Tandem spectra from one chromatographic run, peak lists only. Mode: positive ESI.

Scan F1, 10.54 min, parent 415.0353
70.0643/6; 73.0461/79; 80.9470/4;
91.0565/98; 107.9657/7; 295.1943/6;
313.2036/21; 326.9659/9; 331.2139/15;
344.9749/100; 415.0351/25

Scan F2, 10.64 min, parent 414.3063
61.0100/4; 70.0645/12; 72.0802/4;
73.0461/68; 80.9471/7; 91.0565/94;
105.0721/3; 107.9657/14; 164.9200/5;
185.1272/7; 326.9654/8; 344.9254/3;
344.9749/100; 345.0233/3

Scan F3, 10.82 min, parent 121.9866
56.9643/12; 57.9343/100; 59.9400/14;
67.0536/4; 71.9513/6; 79.0535/4;
80.0487/3; 94.0644/7; 95.0483/4;
105.0690/3; 107.9707/17

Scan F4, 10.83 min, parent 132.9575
56.9418/6; 68.9816/49; 72.9365/3;
86.9920/82; 91.0233/5; 101.0076/4;
104.9070/8; 105.0025/100; 105.0691/6;
119.0181/19; 123.0130/15

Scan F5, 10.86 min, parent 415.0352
61.0100/3; 73.0463/71; 80.9472/4;
91.0567/100; 107.9660/9; 295.1948/5;
313.2035/26; 326.9664/6; 331.2139/12;
344.9746/91; 369.2283/3; 415.0345/24

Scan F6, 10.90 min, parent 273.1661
56.9645/8; 70.9906/5; 84.9592/11;
105.0694/5; 147.1158/5; 147.9826/5;
165.9930/10; 195.0303/6; 197.0477/5;
202.2463/4; 213.0422/17; 273.1656/100

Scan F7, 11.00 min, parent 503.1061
73.0461/30; 91.0566/34; 107.9660/7;
149.0439/31; 167.0544/69; 221.0833/3;
239.0935/14; 281.0508/13; 283.0289/6;
299.0604/100; 326.9626/3; 344.9753/32;
359.0274/13; 415.0352/14

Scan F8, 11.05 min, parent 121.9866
56.9643/11; 57.9343/100; 59.9400/16;
66.0412/3; 67.0537/4; 71.9513/4;
79.0536/5; 94.0644/7; 95.0483/4;
105.0692/3; 107.9708/19

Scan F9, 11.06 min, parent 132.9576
56.9418/6; 68.9816/50; 72.9365/3;
86.9920/81; 91.0233/5; 101.0076/4;
104.9070/9; 105.0025/100; 105.0691/6;
119.0181/19; 123.0130/15

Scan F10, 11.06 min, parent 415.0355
61.0099/4; 73.0460/61; 80.9469/5;
91.0564/92; 107.9658/8; 295.1945/5;
313.2036/19; 326.9659/6; 331.2138/12;
344.9749/100; 415.0346/19

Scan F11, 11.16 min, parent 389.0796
56.9646/17; 188.0382/3; 206.0481/54;
220.0637/10; 224.0586/45; 238.0739/9;
250.0379/16; 264.0533/4; 268.0482/100;
282.0639/25; 296.0800/3; 389.0801/3

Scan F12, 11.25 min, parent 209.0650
56.9645/4; 58.9975/3; 77.0079/12;
84.9592/9; 95.0184/3; 105.0329/7;
119.0337/4; 137.0441/3; 163.0238/4;
181.0338/91; 195.0494/16; 199.0444/100

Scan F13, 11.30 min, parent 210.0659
52.9676/3; 55.9339/11; 56.9643/15;
65.8992/3; 68.8801/3; 77.0077/8;
78.0083/8; 84.9592/7; 105.0326/27;
106.0362/3; 120.0342/5; 133.0875/8;
138.0454/3; 164.1066/5; 167.9857/5;
178.9999/3; 181.0340/12; 182.0354/92;
194.0954/26; 195.1458/3; 196.0508/16;
197.0115/9; 199.0438/11; 200.0243/3;
200.0459/100

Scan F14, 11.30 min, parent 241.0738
56.9643/21; 77.0076/6; 84.9589/11;
105.0327/37; 106.0360/6; 150.9824/3;
163.0233/7; 167.0366/4; 168.9888/4;
181.0336/100; 185.0474/8; 195.0492/44;
199.0442/96; 201.0785/7; 209.0476/14;
213.0598/42; 227.0207/11; 227.0579/42;
229.0005/13; 241.0731/4

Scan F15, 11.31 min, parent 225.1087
56.9644/61; 160.9908/4; 179.0009/27;
197.0114/100; 211.0277/4; 215.0220/39

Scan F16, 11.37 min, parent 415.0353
73.0460/65; 75.0254/3; 91.0564/88;
107.9658/7; 295.1937/4; 313.2034/26;
326.9660/7; 331.2147/12; 344.9747/100;
415.0352/19

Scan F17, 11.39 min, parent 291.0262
62.9815/7; 95.0848/2; 125.9352/69;
188.0797/9; 211.0465/2; 211.0695/56;
291.0259/100

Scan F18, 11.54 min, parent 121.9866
56.9643/11; 57.9343/100; 59.9400/17;
67.0537/3; 71.9515/3; 79.0535/3;
94.0643/6; 95.0484/4; 105.0690/4;
107.9707/19

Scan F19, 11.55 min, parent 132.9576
56.9418/6; 68.9816/50; 72.9365/3;
86.9920/79; 91.0233/5; 101.0076/4;
104.9071/9; 105.0025/100; 105.0691/5;
119.0181/19; 123.0130/15

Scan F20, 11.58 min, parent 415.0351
61.0099/4; 73.0461/71; 75.0256/3;
80.9472/6; 91.0564/95; 107.9658/11;
295.1927/5; 313.2033/29; 326.9661/9;
331.2141/14; 344.9747/100; 415.0344/22

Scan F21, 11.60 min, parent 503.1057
73.0464/28; 91.0568/31; 107.9661/9;
149.0440/35; 167.0546/67; 221.0833/4;
239.0938/14; 264.2675/3; 281.0504/12;
283.0286/7; 299.0601/100; 326.9651/3;
344.9743/29; 359.0262/13; 415.0340/17

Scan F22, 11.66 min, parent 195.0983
55.9340/100; 70.0646/5; 72.9365/7;
73.9443/23; 74.9521/7; 85.9441/4;
90.9469/20; 91.9547/100; 102.9468/4;
103.9547/23; 104.9625/5; 105.9339/4;
105.9706/4; 108.9576/4; 117.9445/5;
118.9421/8; 119.9495/52; 131.9053/4;
135.9556/6; 136.9525/7; 138.0652/5;
139.0688/5; 149.9602/20; 166.0856/4;
167.9707/8; 168.0258/9; 180.0796/4;
181.0876/15

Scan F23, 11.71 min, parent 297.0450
56.9643/14; 57.0694/5; 73.0463/6;
84.9589/24; 91.0567/5; 95.0850/4;
98.9742/4; 179.0370/5; 197.0469/4;
205.0509/4; 223.0633/3; 225.0781/7;
233.0480/3; 251.0577/37; 265.0183/5;
266.9978/13; 267.0316/4; 269.0135/5;
269.0682/18; 283.0292/100; 285.0113/3;
285.0450/39; 287.0341/3; 297.0450/86

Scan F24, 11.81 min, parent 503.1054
70.0647/4; 73.0464/28; 91.0568/31;
107.9661/9; 149.0441/33; 167.0546/63;
239.0937/17; 264.2670/4; 281.0505/12;
283.0290/6; 299.0601/100; 326.9661/3;
344.9744/31; 359.0265/14; 415.0337/14

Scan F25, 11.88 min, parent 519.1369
73.0461/20; 91.0565/22; 107.9658/6;
149.0437/23; 167.0543/43; 223.0628/4;
225.0416/5; 239.0938/9; 262.2529/4;
281.0506/12; 283.0289/7; 299.0604/100;
344.9752/23; 359.0279/9; 415.0360/11

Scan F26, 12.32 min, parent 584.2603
224.1071/6; 225.1011/31; 227.1167/17;
239.1166/12; 241.1321/9; 253.1322/16;
254.1355/5; 267.1115/35; 271.1063/19;
282.1122/7; 283.1067/17; 284.1128/6;
285.1219/92; 286.1284/24; 287.1362/15;
297.1216/14; 298.1291/20; 299.1375/100;
300.1440/42; 435.1905/4; 508.2223/6;
511.2320/6; 524.2394/5; 525.2427/12;
540.2688/5; 567.2299/6; 569.2400/9;
584.2589/27

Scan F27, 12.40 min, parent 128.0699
55.0538/4; 70.0646/100; 78.0458/4;
82.0645/9; 83.0723/5; 100.0749/70;
102.0457/7

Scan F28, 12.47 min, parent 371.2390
57.0694/6; 71.0849/3; 73.0462/4;
91.0566/5; 311.2932/17; 312.2967/87;
371.2389/100

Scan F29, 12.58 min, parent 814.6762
60.0802/3; 86.0957/15; 87.0992/4;
124.9990/9; 184.0725/100; 185.0757/29;
186.0771/20

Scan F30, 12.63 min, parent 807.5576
86.0957/28; 87.0992/5; 124.9992/9;
146.9809/22; 148.9855/4; 184.0725/100;
185.0759/11; 622.4847/3; 624.4945/11;
748.4854/3

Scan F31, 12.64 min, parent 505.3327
73.0460/5; 86.0960/4; 91.0570/5;
110.0718/4; 149.0454/5; 167.0542/14;
215.9139/4; 217.0311/8; 292.2830/4;
299.0607/9; 300.0605/5; 301.0601/11;
311.2337/6; 329.2434/42; 346.9747/4;
505.3329/100

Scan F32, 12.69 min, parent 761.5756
60.0803/3; 86.0957/14; 87.0991/4;
124.9990/7; 184.0725/100; 185.0758/35;
186.0770/25; 187.0801/3

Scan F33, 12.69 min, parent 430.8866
51.9058/5; 73.0463/12; 74.9991/8;
89.1184/6; 91.0568/11; 98.9833/100;
161.1308/6; 167.0541/8; 187.9374/6;
208.9513/11; 269.8521/8; 361.0253/16

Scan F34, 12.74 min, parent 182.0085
65.0380/5; 66.0414/6; 95.0483/3;
96.0517/5; 121.0275/5; 122.0308/16;
122.0420/4; 134.0308/9; 136.0465/11;
149.0223/12; 150.0257/100; 164.0413/60

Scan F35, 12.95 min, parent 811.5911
60.0803/4; 86.0957/17; 124.9990/10;
184.0726/100; 185.0759/14; 186.0771/10

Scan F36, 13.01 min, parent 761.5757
60.0803/3; 86.0957/15; 124.9990/7;
184.0726/100; 185.0758/26; 186.0770/20

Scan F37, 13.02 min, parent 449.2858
67.0537/9; 69.0327/5; 71.0851/5;
81.0693/6; 85.0278/4; 93.0693/6;
95.0848/7; 97.0277/12; 104.1064/5;
119.0852/6; 131.0848/6; 135.1158/6;
184.0724/7; 269.2252/5; 287.2348/7;
293.9431/5; 365.2447/5; 382.9639/5;
413.3395/10; 449.2862/100

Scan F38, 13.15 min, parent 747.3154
86.0959/7; 124.9992/4; 146.9810/4;
184.0726/55; 185.0757/5; 273.0276/100;
385.1523/28

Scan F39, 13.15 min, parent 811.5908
60.0803/4; 86.0957/15; 87.0990/3;
124.9990/9; 184.0725/100; 185.0757/24;
186.0769/16

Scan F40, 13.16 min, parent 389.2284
55.0538/73; 57.0695/39; 67.0538/48;
69.0694/74; 70.0647/32; 81.0328/42;
81.0692/100; 83.0849/48; 93.0694/65;
95.0849/98; 97.1008/32; 105.0692/51;
107.0849/51; 117.0688/46; 119.0846/56;
121.1006/54; 129.0565/34; 131.0842/54;
133.1006/47; 145.1006/54; 159.1165/32;
237.0379/35; 249.0855/57; 267.8376/33;
343.2162/35; 343.2590/49; 353.2445/47;
371.2573/90

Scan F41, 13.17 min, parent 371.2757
57.0696/2; 69.0697/2; 73.0464/14;
91.0569/20; 107.0515/8; 133.0340/9;
143.0184/3; 161.0288/77; 268.9776/3;
285.0081/10; 305.2155/3; 371.2751/100

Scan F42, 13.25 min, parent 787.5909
60.0802/4; 86.0957/17; 87.0991/4;
124.9990/8; 184.0725/100; 185.0758/35;
186.0770/23

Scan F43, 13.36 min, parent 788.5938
60.0803/3; 86.0957/15; 87.0991/4;
124.9991/7; 184.0726/100; 185.0758/33;
186.0771/32; 187.0800/6

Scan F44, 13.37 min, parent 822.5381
56.0493/4; 71.0724/12; 86.0957/82;
95.0847/4; 109.0999/4; 124.9989/4;
140.8399/3; 162.9548/100; 184.0724/58;
498.6733/5; 527.3655/4; 763.4657/10;
822.5414/5

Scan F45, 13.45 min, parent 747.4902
86.0959/10; 124.9992/6; 146.9811/27;
184.0727/100; 185.0760/14; 623.4995/6

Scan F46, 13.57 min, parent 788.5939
60.0803/3; 86.0957/13; 124.9990/7;
184.0725/100; 185.0758/18; 186.0770/12;
187.0801/3

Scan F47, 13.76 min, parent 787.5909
60.0803/4; 86.0957/17; 87.0991/4;
124.9990/8; 184.0725/100; 185.0758/33;
186.0770/24

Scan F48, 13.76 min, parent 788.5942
60.0803/4; 86.0957/16; 87.0991/5;
124.9990/8; 184.0725/100; 185.0757/36;
186.0770/36; 187.0802/8

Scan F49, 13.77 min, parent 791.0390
72.9249/5; 86.0956/28; 124.9990/12;
146.9809/8; 184.0723/100; 185.0759/15;
186.0767/13; 468.1448/5

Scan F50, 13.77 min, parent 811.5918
60.0803/5; 86.0957/20; 87.0990/4;
124.9990/10; 184.0725/100; 185.0757/28;
186.0771/18

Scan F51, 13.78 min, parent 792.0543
60.0805/5; 69.0696/4; 86.0957/15;
104.1058/5; 124.9993/5; 128.9646/4;
176.1086/6; 184.0724/100; 651.5414/7;
772.6245/4

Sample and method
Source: Homo sapiens
Acquired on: Orbitrap Fusion Lumos
Method: C18 HSS T3, positive mode
Material: plasma (NIST RM 8231 suite)
Group: suite 3 material B
Extract: cold ethanol protein precipitation
Data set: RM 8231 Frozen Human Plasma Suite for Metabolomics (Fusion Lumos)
